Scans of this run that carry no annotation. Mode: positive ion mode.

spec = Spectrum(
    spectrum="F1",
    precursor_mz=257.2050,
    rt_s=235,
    mz_values=np.array([104.048, 112.086, 114.090, 115.093, 120.080, 121.075, 126.102, 128.107, 130.065, 132.044, 134.954, 142.086, 151.086, 162.038, 164.091, 165.099, 166.106, 185.164, 188.175, 193.134, 194.137, 195.141]),
    intensity_values=np.array([9, 5, 100, 9, 6, 5, 5, 6, 7, 9, 4, 14, 4, 5, 10, 9, 5, 4, 4, 8, 39, 7])
)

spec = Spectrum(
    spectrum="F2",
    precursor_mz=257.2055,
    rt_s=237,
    mz_values=np.array([104.048, 104.998, 112.086, 114.091, 120.080, 123.053, 127.088, 128.107, 128.142, 129.110, 130.064, 132.043, 132.100, 134.954, 142.086, 162.037, 175.086, 189.136, 190.032, 193.135, 194.136, 195.139]),
    intensity_values=np.array([13, 9, 11, 100, 12, 6, 6, 15, 6, 8, 8, 18, 10, 8, 21, 15, 6, 6, 7, 7, 14, 7])
)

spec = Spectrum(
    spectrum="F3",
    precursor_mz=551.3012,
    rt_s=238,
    mz_values=np.array([100.075, 116.070, 128.070, 129.101, 133.059, 170.081, 171.113, 181.097, 183.151, 199.108, 211.144, 242.151, 245.113, 270.145, 310.135, 511.792, 513.280, 520.799, 521.301, 521.802, 542.793, 543.291]),
    intensity_values=np.array([16, 16, 19, 41, 28, 14, 27, 19, 17, 62, 21, 14, 19, 28, 14, 29, 13, 63, 23, 13, 100, 49])
)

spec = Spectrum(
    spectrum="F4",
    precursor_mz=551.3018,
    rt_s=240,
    mz_values=np.array([100.073, 115.085, 129.100, 133.061, 167.083, 170.080, 183.150, 199.108, 200.092, 242.151, 270.145, 413.232, 511.790, 512.283, 512.783, 513.280, 520.796, 521.299, 521.798, 522.305, 542.792, 543.293]),
    intensity_values=np.array([11, 14, 16, 44, 10, 16, 15, 91, 10, 12, 44, 10, 25, 19, 13, 10, 93, 50, 12, 11, 100, 55])
)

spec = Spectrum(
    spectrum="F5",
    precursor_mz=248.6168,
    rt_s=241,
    mz_values=np.array([98.059, 98.083, 98.095, 103.053, 106.063, 107.047, 112.087, 120.079, 123.054, 128.106, 130.063, 132.102, 148.075, 156.102, 163.086, 164.096, 165.100, 174.111, 189.138, 193.134, 199.050, 235.145]),
    intensity_values=np.array([7, 5, 5, 7, 7, 25, 8, 13, 5, 100, 11, 34, 7, 7, 5, 7, 6, 10, 24, 30, 5, 11])
)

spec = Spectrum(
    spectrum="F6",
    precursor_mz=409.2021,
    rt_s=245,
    mz_values=np.array([104.050, 120.080, 128.107, 129.070, 129.100, 130.051, 134.026, 136.073, 164.108, 168.103, 196.132, 221.126, 230.138, 249.121, 267.131, 320.155, 323.196, 338.168, 339.172, 371.218, 407.190, 409.206]),
    intensity_values=np.array([6, 18, 11, 6, 6, 7, 14, 6, 10, 6, 7, 9, 14, 7, 24, 7, 14, 84, 17, 10, 8, 100])
)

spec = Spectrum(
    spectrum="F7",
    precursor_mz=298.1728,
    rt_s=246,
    mz_values=np.array([102.053, 103.053, 104.054, 105.066, 107.047, 109.075, 115.054, 118.061, 120.080, 121.083, 129.068, 129.102, 141.102, 147.112, 149.059, 166.087, 198.093, 201.126, 228.126, 241.133, 256.146, 285.124]),
    intensity_values=np.array([15, 8, 6, 5, 8, 5, 7, 6, 100, 13, 9, 15, 5, 6, 5, 11, 5, 8, 5, 8, 14, 7])
)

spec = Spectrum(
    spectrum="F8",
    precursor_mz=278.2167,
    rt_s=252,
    mz_values=np.array([97.075, 100.074, 114.090, 115.093, 120.080, 121.083, 131.128, 141.113, 142.086, 143.090, 171.149, 172.145, 185.165, 186.169, 188.176, 213.162, 214.165, 220.088, 230.198, 231.200, 240.182, 278.220]),
    intensity_values=np.array([1, 6, 100, 6, 20, 2, 7, 2, 53, 4, 2, 2, 29, 3, 6, 34, 5, 6, 63, 8, 3, 2])
)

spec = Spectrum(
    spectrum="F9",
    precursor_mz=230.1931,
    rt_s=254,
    mz_values=np.array([99.096, 100.038, 101.023, 103.052, 105.069, 110.070, 112.086, 115.052, 116.965, 119.085, 120.080, 125.070, 127.085, 132.010, 136.080, 143.071, 148.073, 154.063, 168.099, 173.040, 181.097, 184.043]),
    intensity_values=np.array([23, 100, 22, 33, 38, 29, 20, 29, 23, 30, 24, 35, 21, 19, 20, 30, 20, 22, 28, 25, 34, 27])
)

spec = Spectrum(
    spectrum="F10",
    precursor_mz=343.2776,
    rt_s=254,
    mz_values=np.array([100.020, 106.049, 110.071, 116.016, 118.063, 126.037, 128.107, 132.101, 133.031, 133.105, 144.011, 150.057, 156.101, 162.022, 174.113, 176.053, 181.063, 181.097, 202.070, 221.096, 297.090, 343.281]),
    intensity_values=np.array([9, 9, 7, 55, 7, 12, 84, 100, 7, 6, 13, 7, 18, 18, 35, 13, 6, 8, 13, 7, 8, 13])
)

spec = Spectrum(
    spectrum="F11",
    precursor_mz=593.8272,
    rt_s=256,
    mz_values=np.array([188.093, 227.140, 243.151, 278.029, 284.158, 287.143, 298.173, 333.149, 341.146, 342.147, 343.134, 359.131, 360.129, 402.145, 403.146, 405.137, 563.323, 563.823, 585.319, 585.818, 586.323, 593.830]),
    intensity_values=np.array([12, 15, 10, 10, 10, 12, 11, 11, 12, 9, 11, 21, 10, 32, 25, 22, 29, 22, 100, 52, 27, 51])
)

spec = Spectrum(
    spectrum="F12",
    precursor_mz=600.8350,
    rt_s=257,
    mz_values=np.array([133.060, 199.144, 227.139, 228.141, 298.176, 299.178, 369.212, 443.743, 479.259, 548.319, 561.326, 561.824, 562.324, 570.331, 570.833, 571.334, 583.817, 592.326, 592.827, 593.328, 593.829, 600.839]),
    intensity_values=np.array([4, 5, 26, 2, 15, 3, 4, 3, 3, 3, 4, 4, 3, 41, 23, 8, 3, 100, 59, 19, 5, 44])
)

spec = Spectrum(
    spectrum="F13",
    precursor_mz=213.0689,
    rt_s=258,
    mz_values=np.array([98.058, 107.047, 109.063, 114.090, 115.021, 115.094, 120.081, 133.033, 134.027, 137.045, 138.127, 149.022, 151.072, 154.074, 164.071, 165.024, 167.061, 173.037, 183.150, 210.021, 211.025, 211.144]),
    intensity_values=np.array([12, 5, 6, 58, 6, 5, 13, 7, 5, 9, 16, 5, 5, 10, 38, 6, 7, 7, 14, 29, 8, 100])
)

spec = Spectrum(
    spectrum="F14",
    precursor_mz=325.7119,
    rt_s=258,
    mz_values=np.array([104.051, 116.070, 120.080, 128.070, 129.101, 130.105, 134.027, 135.090, 136.074, 146.062, 150.059, 152.946, 169.134, 170.137, 183.147, 186.112, 197.128, 226.155, 227.158, 244.167, 269.174, 325.716]),
    intensity_values=np.array([8, 27, 5, 4, 100, 8, 5, 4, 3, 4, 5, 4, 37, 5, 3, 3, 17, 87, 7, 10, 45, 3])
)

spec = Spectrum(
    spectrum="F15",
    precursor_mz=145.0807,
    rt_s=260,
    mz_values=np.array([95.048, 97.966, 103.054, 103.999, 105.042, 105.071, 106.049, 115.055, 117.056, 118.925, 118.965, 119.907, 120.042, 120.067, 121.074, 122.081, 123.989, 124.990, 127.100, 131.048, 134.916, 143.070]),
    intensity_values=np.array([9, 10, 100, 8, 23, 13, 11, 23, 39, 8, 9, 8, 15, 9, 46, 14, 11, 8, 8, 11, 12, 13])
)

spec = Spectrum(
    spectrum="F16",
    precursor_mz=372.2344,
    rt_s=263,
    mz_values=np.array([112.086, 115.086, 126.102, 130.064, 140.081, 159.092, 188.071, 205.097, 222.161, 230.166, 239.188, 253.165, 256.197, 256.212, 279.198, 279.699, 280.200, 284.208, 301.234, 342.713, 363.726, 372.238]),
    intensity_values=np.array([2, 2, 4, 1, 2, 7, 7, 4, 1, 4, 2, 2, 1, 2, 35, 10, 2, 2, 2, 2, 1, 100])
)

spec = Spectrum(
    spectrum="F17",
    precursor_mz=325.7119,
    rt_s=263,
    mz_values=np.array([100.111, 104.051, 115.085, 116.070, 120.080, 129.101, 130.104, 133.031, 146.063, 150.057, 152.945, 169.133, 170.138, 183.150, 197.128, 211.144, 226.155, 227.158, 244.165, 245.169, 269.173, 270.176]),
    intensity_values=np.array([3, 8, 4, 27, 5, 100, 7, 4, 5, 8, 3, 46, 4, 4, 15, 6, 100, 13, 14, 3, 63, 4])
)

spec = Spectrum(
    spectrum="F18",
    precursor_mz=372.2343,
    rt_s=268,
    mz_values=np.array([112.086, 115.085, 126.102, 140.081, 159.092, 188.071, 205.097, 214.152, 223.157, 225.171, 239.150, 242.198, 256.195, 270.193, 279.198, 279.699, 280.200, 287.219, 342.713, 355.212, 363.725, 372.238]),
    intensity_values=np.array([2, 2, 3, 1, 5, 6, 2, 1, 3, 2, 1, 1, 1, 2, 33, 8, 2, 1, 2, 1, 2, 100])
)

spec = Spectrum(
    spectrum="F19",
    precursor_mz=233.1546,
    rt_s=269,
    mz_values=np.array([99.011, 101.005, 104.016, 110.094, 114.036, 115.085, 120.041, 120.079, 121.077, 129.100, 132.101, 135.988, 145.042, 159.090, 162.125, 174.079, 185.166, 194.163, 213.047, 214.132, 220.144, 231.172]),
    intensity_values=np.array([36, 95, 81, 24, 86, 53, 29, 47, 27, 30, 74, 85, 59, 64, 52, 52, 24, 28, 100, 33, 83, 41])
)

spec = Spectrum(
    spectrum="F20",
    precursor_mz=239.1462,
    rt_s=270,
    mz_values=np.array([95.058, 103.053, 104.014, 105.044, 105.068, 114.037, 116.016, 120.044, 120.080, 121.084, 124.040, 130.064, 134.096, 136.112, 137.114, 145.042, 153.139, 161.107, 178.134, 195.160, 204.113, 239.149]),
    intensity_values=np.array([6, 9, 5, 15, 21, 7, 5, 6, 26, 6, 14, 6, 20, 100, 12, 7, 7, 20, 13, 20, 24, 7])
)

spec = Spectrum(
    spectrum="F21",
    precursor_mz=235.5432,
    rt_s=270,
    mz_values=np.array([104.017, 105.044, 105.069, 112.086, 114.037, 116.014, 117.068, 120.080, 124.040, 129.101, 134.095, 135.987, 136.111, 153.138, 161.109, 178.134, 192.102, 195.160, 196.164, 204.114, 220.143, 232.147]),
    intensity_values=np.array([5, 6, 7, 4, 6, 5, 5, 21, 6, 4, 17, 4, 100, 6, 17, 19, 6, 51, 5, 23, 5, 5])
)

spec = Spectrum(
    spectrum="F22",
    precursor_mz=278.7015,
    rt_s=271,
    mz_values=np.array([103.054, 104.051, 114.091, 120.080, 121.082, 130.063, 131.049, 132.063, 191.085, 192.093, 193.096, 197.128, 201.066, 203.086, 204.094, 205.100, 219.078, 220.088, 221.091, 235.111, 247.069, 277.154]),
    intensity_values=np.array([7, 10, 5, 63, 7, 8, 16, 10, 8, 28, 5, 11, 7, 13, 6, 12, 5, 100, 13, 18, 7, 9])
)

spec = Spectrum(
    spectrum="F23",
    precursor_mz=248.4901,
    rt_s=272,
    mz_values=np.array([112.086, 115.086, 118.064, 126.102, 130.064, 131.048, 131.068, 132.080, 142.064, 144.080, 146.059, 159.091, 160.095, 170.060, 188.070, 189.073, 205.097, 214.152, 225.171, 233.159, 239.149, 242.197]),
    intensity_values=np.array([32, 28, 10, 53, 91, 12, 9, 26, 10, 11, 28, 67, 9, 34, 100, 9, 10, 36, 18, 80, 10, 16])
)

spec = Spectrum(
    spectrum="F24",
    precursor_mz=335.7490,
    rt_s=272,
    mz_values=np.array([104.052, 110.060, 120.078, 128.069, 130.064, 134.026, 136.061, 142.085, 156.075, 157.073, 159.091, 175.084, 185.165, 188.071, 190.051, 234.064, 256.138, 293.073, 299.101, 317.116, 326.247, 333.188]),
    intensity_values=np.array([66, 40, 53, 43, 51, 97, 93, 100, 41, 52, 51, 38, 52, 89, 69, 50, 49, 45, 85, 49, 44, 83])
)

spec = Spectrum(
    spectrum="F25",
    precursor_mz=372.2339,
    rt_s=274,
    mz_values=np.array([112.086, 115.085, 157.108, 159.092, 183.149, 188.071, 205.097, 214.145, 223.157, 225.171, 253.166, 270.192, 271.185, 279.198, 279.699, 280.200, 288.203, 342.713, 343.215, 363.724, 364.227, 372.237]),
    intensity_values=np.array([3, 2, 2, 6, 2, 7, 2, 2, 3, 3, 2, 2, 2, 33, 9, 1, 1, 4, 1, 5, 2, 100])
)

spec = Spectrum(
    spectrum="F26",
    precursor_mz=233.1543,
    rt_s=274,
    mz_values=np.array([112.088, 115.084, 117.069, 120.079, 130.064, 132.082, 132.100, 136.072, 142.065, 147.113, 151.019, 155.083, 157.112, 159.092, 166.069, 173.041, 174.040, 214.152, 217.089, 230.080, 231.170, 233.157]),
    intensity_values=np.array([26, 26, 21, 53, 24, 48, 23, 14, 19, 13, 19, 15, 16, 100, 12, 65, 13, 18, 16, 27, 20, 23])
)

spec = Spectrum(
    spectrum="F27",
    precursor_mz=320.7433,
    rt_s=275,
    mz_values=np.array([105.069, 114.054, 114.090, 115.093, 126.054, 128.070, 128.105, 142.086, 143.089, 152.947, 157.103, 162.974, 185.137, 185.165, 188.071, 202.166, 213.159, 230.196, 244.213, 298.219, 315.250, 316.253]),
    intensity_values=np.array([8, 9, 100, 7, 7, 5, 10, 81, 8, 8, 6, 8, 9, 50, 9, 16, 39, 6, 5, 11, 83, 17])
)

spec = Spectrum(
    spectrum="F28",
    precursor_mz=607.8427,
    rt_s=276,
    mz_values=np.array([241.154, 286.205, 309.162, 312.194, 362.218, 372.237, 372.739, 373.241, 379.245, 379.746, 380.246, 568.336, 568.835, 577.341, 577.841, 578.343, 590.820, 599.334, 599.835, 600.336, 600.839, 607.848]),
    intensity_values=np.array([10, 6, 3, 6, 3, 67, 28, 8, 100, 42, 12, 4, 5, 18, 18, 5, 3, 48, 30, 9, 5, 17])
)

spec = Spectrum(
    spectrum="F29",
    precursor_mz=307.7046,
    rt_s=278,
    mz_values=np.array([112.086, 114.090, 115.088, 126.102, 130.065, 142.085, 146.059, 151.040, 154.096, 159.092, 171.149, 188.071, 188.175, 199.144, 213.160, 221.159, 237.832, 238.164, 253.166, 263.205, 285.713, 301.259]),
    intensity_values=np.array([14, 100, 13, 19, 28, 84, 13, 11, 13, 16, 38, 39, 22, 15, 11, 17, 33, 26, 32, 17, 17, 19])
)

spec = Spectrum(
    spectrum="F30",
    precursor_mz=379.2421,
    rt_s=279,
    mz_values=np.array([112.086, 115.086, 126.102, 159.092, 188.071, 205.097, 221.158, 230.165, 239.187, 253.166, 256.213, 263.203, 277.693, 284.208, 286.206, 286.707, 287.208, 301.235, 349.721, 362.219, 370.733, 379.245]),
    intensity_values=np.array([2, 1, 3, 5, 7, 2, 1, 3, 2, 1, 2, 1, 1, 2, 29, 9, 1, 1, 2, 1, 1, 100])
)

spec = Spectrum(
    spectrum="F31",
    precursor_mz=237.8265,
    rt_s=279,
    mz_values=np.array([112.086, 115.085, 118.064, 120.080, 126.101, 130.064, 132.081, 142.065, 144.081, 146.059, 157.108, 158.084, 159.091, 160.094, 170.060, 174.135, 183.149, 188.070, 188.150, 189.074, 215.143, 225.171]),
    intensity_values=np.array([37, 15, 8, 9, 12, 39, 32, 9, 8, 26, 37, 10, 100, 15, 14, 12, 9, 59, 8, 9, 8, 12])
)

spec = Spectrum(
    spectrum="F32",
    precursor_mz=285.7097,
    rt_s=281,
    mz_values=np.array([112.086, 113.070, 114.090, 115.087, 120.079, 126.101, 130.065, 134.025, 142.085, 151.038, 152.042, 188.071, 188.150, 211.145, 221.091, 237.831, 256.191, 256.213, 263.205, 265.118, 283.224, 285.714]),
    intensity_values=np.array([12, 8, 21, 7, 13, 13, 11, 7, 8, 100, 14, 15, 11, 7, 10, 20, 8, 9, 12, 15, 8, 57])
)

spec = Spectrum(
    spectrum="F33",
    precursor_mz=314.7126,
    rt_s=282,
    mz_values=np.array([114.090, 115.092, 126.101, 130.064, 142.086, 143.089, 150.129, 159.092, 171.149, 185.164, 188.070, 188.176, 196.133, 205.097, 213.159, 220.167, 221.161, 237.831, 253.166, 286.207, 301.261, 314.716]),
    intensity_values=np.array([100, 7, 7, 4, 85, 6, 7, 7, 4, 16, 14, 20, 7, 6, 34, 4, 4, 6, 7, 5, 7, 24])
)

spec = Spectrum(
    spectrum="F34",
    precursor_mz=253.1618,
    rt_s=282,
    mz_values=np.array([112.086, 115.086, 118.064, 126.102, 130.064, 131.068, 132.080, 142.064, 144.080, 146.059, 154.097, 159.092, 170.060, 188.071, 188.151, 189.074, 205.097, 221.160, 225.170, 237.831, 238.165, 239.187]),
    intensity_values=np.array([31, 26, 10, 40, 87, 8, 19, 8, 10, 32, 10, 63, 32, 100, 39, 11, 9, 28, 10, 63, 26, 11])
)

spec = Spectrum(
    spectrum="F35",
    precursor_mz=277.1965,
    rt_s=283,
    mz_values=np.array([112.086, 115.085, 126.102, 130.064, 146.060, 151.038, 154.097, 159.092, 170.060, 188.071, 188.150, 192.093, 205.100, 220.088, 221.159, 235.112, 237.831, 238.165, 239.187, 253.165, 256.213, 263.203]),
    intensity_values=np.array([74, 63, 93, 85, 29, 89, 26, 56, 21, 86, 42, 43, 20, 100, 54, 20, 60, 21, 26, 25, 48, 54])
)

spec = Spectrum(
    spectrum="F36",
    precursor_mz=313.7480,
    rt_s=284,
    mz_values=np.array([100.075, 114.090, 115.093, 142.085, 143.089, 150.129, 171.149, 185.165, 186.168, 188.176, 189.179, 196.133, 197.137, 213.160, 214.163, 220.167, 227.175, 241.154, 301.260, 302.263, 305.240, 313.752]),
    intensity_values=np.array([2, 100, 6, 96, 6, 6, 6, 21, 2, 27, 3, 8, 1, 46, 5, 7, 5, 1, 11, 1, 2, 11])
)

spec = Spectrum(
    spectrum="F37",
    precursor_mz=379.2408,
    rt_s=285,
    mz_values=np.array([112.086, 115.086, 126.102, 159.092, 188.070, 205.097, 221.159, 230.165, 239.186, 253.166, 256.213, 263.203, 277.694, 284.208, 286.205, 286.707, 287.208, 301.234, 349.721, 362.218, 370.732, 379.245]),
    intensity_values=np.array([2, 1, 3, 5, 6, 2, 1, 3, 1, 1, 2, 1, 1, 1, 29, 8, 1, 1, 2, 1, 2, 100])
)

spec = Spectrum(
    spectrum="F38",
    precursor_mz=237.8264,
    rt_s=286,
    mz_values=np.array([97.075, 103.053, 112.086, 114.101, 115.085, 120.080, 121.083, 126.102, 128.060, 130.096, 131.047, 132.080, 140.080, 154.096, 157.064, 159.092, 166.086, 185.115, 188.151, 221.160, 225.171, 237.829]),
    intensity_values=np.array([7, 10, 23, 8, 14, 100, 9, 25, 6, 8, 11, 8, 6, 12, 11, 11, 9, 9, 33, 17, 7, 7])
)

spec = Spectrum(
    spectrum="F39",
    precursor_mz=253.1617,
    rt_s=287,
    mz_values=np.array([112.086, 115.086, 118.064, 126.102, 130.064, 131.068, 132.080, 142.064, 144.080, 146.059, 154.097, 159.092, 170.060, 188.071, 188.151, 189.074, 205.097, 221.160, 225.170, 237.831, 238.165, 239.187]),
    intensity_values=np.array([34, 27, 10, 41, 90, 9, 20, 10, 12, 35, 11, 63, 34, 100, 39, 11, 10, 33, 11, 78, 30, 12])
)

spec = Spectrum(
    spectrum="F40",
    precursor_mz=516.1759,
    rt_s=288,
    mz_values=np.array([103.038, 120.080, 128.069, 131.068, 133.085, 146.059, 170.081, 177.112, 178.033, 221.141, 251.048, 286.204, 311.051, 312.059, 313.753, 329.094, 330.101, 379.244, 379.745, 415.254, 503.307, 516.180]),
    intensity_values=np.array([6, 6, 4, 9, 100, 20, 5, 43, 8, 5, 9, 4, 24, 4, 5, 35, 5, 23, 13, 4, 26, 14])
)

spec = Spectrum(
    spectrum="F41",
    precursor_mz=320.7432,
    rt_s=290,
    mz_values=np.array([112.085, 114.090, 115.093, 120.079, 131.128, 142.086, 143.089, 152.946, 157.133, 158.137, 162.975, 185.129, 185.165, 186.131, 188.072, 188.176, 213.169, 230.198, 258.075, 298.213, 299.213, 320.747]),
    intensity_values=np.array([3, 100, 8, 4, 6, 92, 8, 7, 28, 5, 4, 87, 7, 10, 4, 3, 15, 16, 4, 69, 14, 18])
)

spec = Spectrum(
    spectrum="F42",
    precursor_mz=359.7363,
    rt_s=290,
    mz_values=np.array([115.087, 120.080, 126.102, 129.103, 134.026, 136.075, 142.086, 166.087, 200.140, 230.165, 239.186, 253.166, 256.214, 263.709, 284.211, 286.206, 286.707, 301.237, 320.749, 330.218, 351.227, 359.740]),
    intensity_values=np.array([3, 8, 5, 2, 2, 2, 3, 5, 2, 4, 2, 3, 3, 2, 3, 29, 9, 2, 4, 2, 2, 100])
)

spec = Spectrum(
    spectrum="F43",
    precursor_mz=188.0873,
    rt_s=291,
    mz_values=np.array([98.061, 100.074, 100.932, 105.032, 106.063, 107.048, 110.007, 110.059, 111.043, 116.946, 117.055, 118.066, 120.080, 124.075, 128.069, 128.937, 129.949, 130.085, 142.065, 144.111, 145.943, 163.087]),
    intensity_values=np.array([16, 100, 21, 20, 18, 22, 17, 57, 37, 15, 26, 22, 22, 18, 68, 41, 21, 16, 23, 36, 15, 34])
)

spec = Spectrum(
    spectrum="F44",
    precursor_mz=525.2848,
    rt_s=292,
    mz_values=np.array([104.052, 120.080, 128.107, 134.026, 146.059, 148.077, 159.091, 177.103, 178.034, 181.095, 183.148, 284.139, 293.042, 325.069, 326.069, 327.069, 379.248, 417.177, 477.101, 495.112, 522.285, 525.289]),
    intensity_values=np.array([11, 9, 12, 7, 7, 8, 6, 10, 5, 5, 6, 5, 11, 73, 10, 6, 7, 8, 6, 6, 5, 100])
)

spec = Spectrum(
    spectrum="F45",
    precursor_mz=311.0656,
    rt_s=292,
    mz_values=np.array([100.074, 103.053, 110.059, 110.071, 111.043, 114.091, 115.093, 116.016, 120.079, 128.069, 129.070, 131.048, 136.974, 142.085, 147.078, 162.037, 171.150, 188.174, 190.032, 208.042, 213.160, 308.140]),
    intensity_values=np.array([12, 13, 10, 9, 10, 100, 10, 62, 19, 20, 8, 13, 15, 53, 9, 35, 22, 11, 19, 9, 19, 17])
)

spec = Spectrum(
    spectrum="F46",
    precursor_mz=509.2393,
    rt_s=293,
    mz_values=np.array([107.048, 116.070, 120.080, 126.055, 129.102, 148.077, 159.115, 183.149, 211.144, 212.148, 245.128, 266.085, 283.109, 293.038, 300.196, 311.052, 312.054, 326.206, 397.245, 495.116, 506.266, 509.242]),
    intensity_values=np.array([5, 8, 6, 5, 7, 9, 5, 34, 38, 6, 5, 13, 4, 9, 5, 100, 7, 10, 12, 5, 5, 6])
)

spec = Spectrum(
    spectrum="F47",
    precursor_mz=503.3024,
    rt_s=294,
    mz_values=np.array([98.059, 114.090, 120.080, 136.074, 142.085, 148.060, 159.092, 182.081, 183.149, 211.143, 213.161, 217.134, 245.128, 295.129, 295.164, 326.244, 334.765, 335.263, 343.280, 392.182, 392.217, 456.367]),
    intensity_values=np.array([12, 17, 56, 19, 32, 26, 22, 19, 100, 98, 17, 50, 50, 53, 12, 24, 38, 27, 22, 55, 24, 20])
)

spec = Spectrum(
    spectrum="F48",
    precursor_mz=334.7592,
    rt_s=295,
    mz_values=np.array([100.074, 114.090, 115.094, 131.128, 142.086, 143.089, 185.165, 186.168, 188.176, 196.134, 213.161, 214.164, 227.176, 230.197, 231.201, 240.182, 241.155, 294.229, 326.245, 327.248, 334.763]),
    intensity_values=np.array([4, 100, 6, 4, 81, 6, 36, 4, 2, 2, 43, 5, 2, 15, 2, 2, 1, 1, 36, 6, 12])
)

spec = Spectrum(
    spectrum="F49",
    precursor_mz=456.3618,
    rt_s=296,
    mz_values=np.array([104.053, 110.070, 114.091, 116.069, 120.080, 142.086, 182.051, 183.150, 185.165, 201.106, 213.161, 229.155, 230.199, 240.181, 261.131, 326.246, 327.248, 334.764, 335.266, 343.281, 344.284, 456.366]),
    intensity_values=np.array([4, 4, 75, 6, 4, 82, 5, 5, 13, 5, 10, 5, 11, 4, 4, 14, 4, 41, 12, 53, 12, 100])
)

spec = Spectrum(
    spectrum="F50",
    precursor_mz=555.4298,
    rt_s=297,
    mz_values=np.array([107.046, 114.091, 120.081, 134.027, 142.086, 147.111, 164.111, 169.135, 183.151, 185.164, 197.128, 211.144, 213.160, 214.164, 312.126, 326.245, 334.763, 335.267, 343.283, 344.284, 456.367, 555.434]),
    intensity_values=np.array([6, 78, 11, 8, 71, 6, 6, 10, 11, 15, 8, 10, 46, 12, 8, 19, 26, 14, 17, 7, 19, 100])
)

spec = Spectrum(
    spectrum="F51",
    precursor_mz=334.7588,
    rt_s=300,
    mz_values=np.array([100.074, 114.090, 115.094, 131.128, 142.086, 143.089, 185.165, 186.168, 188.176, 196.133, 213.160, 214.164, 227.175, 230.197, 231.200, 240.182, 241.155, 294.229, 301.260, 326.245, 327.248, 334.762]),
    intensity_values=np.array([5, 100, 6, 5, 92, 7, 47, 4, 3, 2, 54, 6, 2, 17, 2, 2, 1, 1, 1, 51, 9, 19])
)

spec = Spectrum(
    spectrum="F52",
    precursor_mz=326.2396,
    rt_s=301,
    mz_values=np.array([100.110, 105.068, 107.048, 114.090, 116.967, 128.106, 129.070, 131.047, 132.079, 138.031, 142.065, 142.088, 152.946, 159.091, 168.917, 169.133, 170.061, 171.149, 172.042, 188.072, 188.177, 196.095]),
    intensity_values=np.array([21, 21, 16, 100, 17, 25, 16, 15, 17, 17, 19, 38, 52, 21, 19, 16, 18, 27, 16, 16, 15, 50])
)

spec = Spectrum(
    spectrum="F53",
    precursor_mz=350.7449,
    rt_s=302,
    mz_values=np.array([100.110, 114.090, 115.093, 118.068, 120.079, 128.106, 134.026, 142.086, 143.090, 174.060, 185.165, 213.160, 214.165, 217.136, 230.197, 245.137, 262.170, 326.243, 327.249, 343.282, 344.286, 350.748]),
    intensity_values=np.array([9, 100, 12, 32, 12, 7, 11, 91, 8, 6, 39, 53, 7, 15, 8, 8, 16, 36, 9, 31, 7, 19])
)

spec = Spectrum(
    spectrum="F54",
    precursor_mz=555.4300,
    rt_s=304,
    mz_values=np.array([98.057, 116.069, 120.079, 129.100, 157.062, 169.133, 173.044, 177.033, 183.149, 188.095, 197.131, 211.144, 212.148, 229.158, 233.119, 247.111, 248.113, 249.109, 293.184, 310.215, 346.183, 399.053]),
    intensity_values=np.array([17, 28, 27, 32, 26, 21, 26, 17, 45, 18, 24, 86, 19, 18, 18, 100, 26, 24, 18, 33, 20, 28])
)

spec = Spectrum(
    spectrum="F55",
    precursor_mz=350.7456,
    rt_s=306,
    mz_values=np.array([114.090, 115.093, 118.068, 119.070, 120.064, 131.128, 142.086, 173.041, 185.165, 188.175, 196.133, 213.161, 214.165, 217.137, 218.140, 219.133, 230.198, 245.132, 326.249, 343.281, 344.284, 350.749]),
    intensity_values=np.array([38, 3, 100, 7, 4, 2, 37, 2, 7, 2, 2, 13, 2, 29, 3, 2, 9, 12, 6, 54, 11, 14])
)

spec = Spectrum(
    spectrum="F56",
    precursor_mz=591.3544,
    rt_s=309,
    mz_values=np.array([104.051, 120.079, 133.084, 150.058, 173.042, 183.149, 184.154, 201.124, 211.144, 212.146, 214.020, 219.149, 229.155, 245.079, 291.171, 326.207, 327.135, 341.772, 475.219, 477.229, 536.268, 588.302]),
    intensity_values=np.array([25, 49, 100, 40, 30, 73, 23, 23, 68, 31, 22, 27, 22, 43, 41, 31, 67, 30, 22, 30, 24, 23])
)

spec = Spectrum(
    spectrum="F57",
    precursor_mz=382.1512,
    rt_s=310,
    mz_values=np.array([100.111, 114.090, 120.079, 128.106, 134.026, 136.972, 142.086, 156.101, 157.064, 173.042, 185.164, 188.072, 199.179, 213.161, 227.175, 230.197, 286.204, 340.263, 343.280, 357.295, 379.247, 379.744]),
    intensity_values=np.array([24, 100, 9, 22, 76, 14, 48, 13, 18, 12, 11, 10, 10, 15, 18, 10, 11, 11, 32, 24, 10, 7])
)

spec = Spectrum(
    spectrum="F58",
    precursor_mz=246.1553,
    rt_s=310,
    mz_values=np.array([98.059, 100.110, 105.068, 107.047, 115.054, 116.058, 117.069, 118.072, 120.080, 123.006, 123.091, 130.067, 131.085, 133.074, 135.092, 136.100, 154.073, 159.083, 161.070, 230.153, 231.159, 232.132]),
    intensity_values=np.array([5, 2, 1, 1, 23, 2, 100, 10, 3, 1, 1, 2, 7, 1, 1, 1, 3, 2, 2, 13, 1, 1])
)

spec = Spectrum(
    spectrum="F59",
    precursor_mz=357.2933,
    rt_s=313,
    mz_values=np.array([99.043, 100.111, 101.114, 104.051, 111.044, 114.090, 115.094, 118.067, 122.063, 128.106, 129.054, 131.128, 133.086, 142.086, 156.101, 173.042, 185.165, 199.180, 213.160, 245.143, 262.169, 343.281]),
    intensity_values=np.array([16, 100, 8, 7, 8, 98, 6, 14, 5, 37, 6, 5, 8, 39, 14, 18, 8, 6, 10, 11, 7, 5])
)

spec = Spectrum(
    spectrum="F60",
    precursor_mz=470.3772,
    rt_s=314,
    mz_values=np.array([105.068, 114.089, 128.106, 129.067, 131.050, 142.086, 157.067, 158.067, 159.091, 183.147, 185.164, 201.088, 211.144, 237.133, 263.136, 276.072, 295.061, 307.110, 360.191, 398.247, 443.773, 470.381]),
    intensity_values=np.array([29, 37, 29, 31, 25, 45, 35, 30, 27, 63, 26, 26, 51, 26, 56, 28, 58, 31, 100, 29, 30, 44])
)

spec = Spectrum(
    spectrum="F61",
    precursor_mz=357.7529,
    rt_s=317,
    mz_values=np.array([100.111, 114.090, 118.067, 119.070, 128.106, 133.085, 142.085, 144.076, 156.101, 166.089, 185.164, 213.160, 217.137, 227.176, 230.197, 231.152, 245.134, 259.148, 340.260, 343.281, 344.284, 357.757]),
    intensity_values=np.array([51, 37, 100, 7, 11, 13, 48, 10, 8, 10, 7, 11, 9, 8, 6, 17, 7, 8, 7, 33, 8, 17])
)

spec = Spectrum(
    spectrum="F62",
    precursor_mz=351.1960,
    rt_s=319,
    mz_values=np.array([100.111, 114.090, 115.094, 126.100, 128.107, 133.085, 142.085, 144.076, 156.101, 166.091, 177.112, 188.103, 199.181, 213.169, 221.137, 227.174, 230.196, 241.191, 340.259, 343.281, 347.207, 348.777]),
    intensity_values=np.array([100, 55, 6, 6, 27, 38, 40, 31, 24, 13, 20, 6, 17, 7, 6, 15, 10, 7, 10, 49, 8, 10])
)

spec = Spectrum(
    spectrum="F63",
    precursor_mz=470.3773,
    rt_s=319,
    mz_values=np.array([97.028, 110.068, 112.083, 114.089, 128.106, 131.048, 132.081, 133.032, 134.025, 136.062, 173.067, 188.073, 211.143, 263.139, 294.049, 311.053, 357.295, 360.190, 361.192, 401.188, 404.204, 412.684]),
    intensity_values=np.array([30, 28, 27, 26, 29, 44, 25, 30, 39, 80, 26, 34, 59, 96, 33, 24, 24, 100, 26, 29, 32, 39])
)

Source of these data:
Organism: Photorhabdus or Xenorhabdus
MS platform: impact
Preparation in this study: Bacterial cultures grown in two media, extracted with methanol, analysed by LC-MS/MS on a Bruker impact qTOF.
Run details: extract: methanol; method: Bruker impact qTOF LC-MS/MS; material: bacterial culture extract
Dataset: PhotoXeno Thai screen
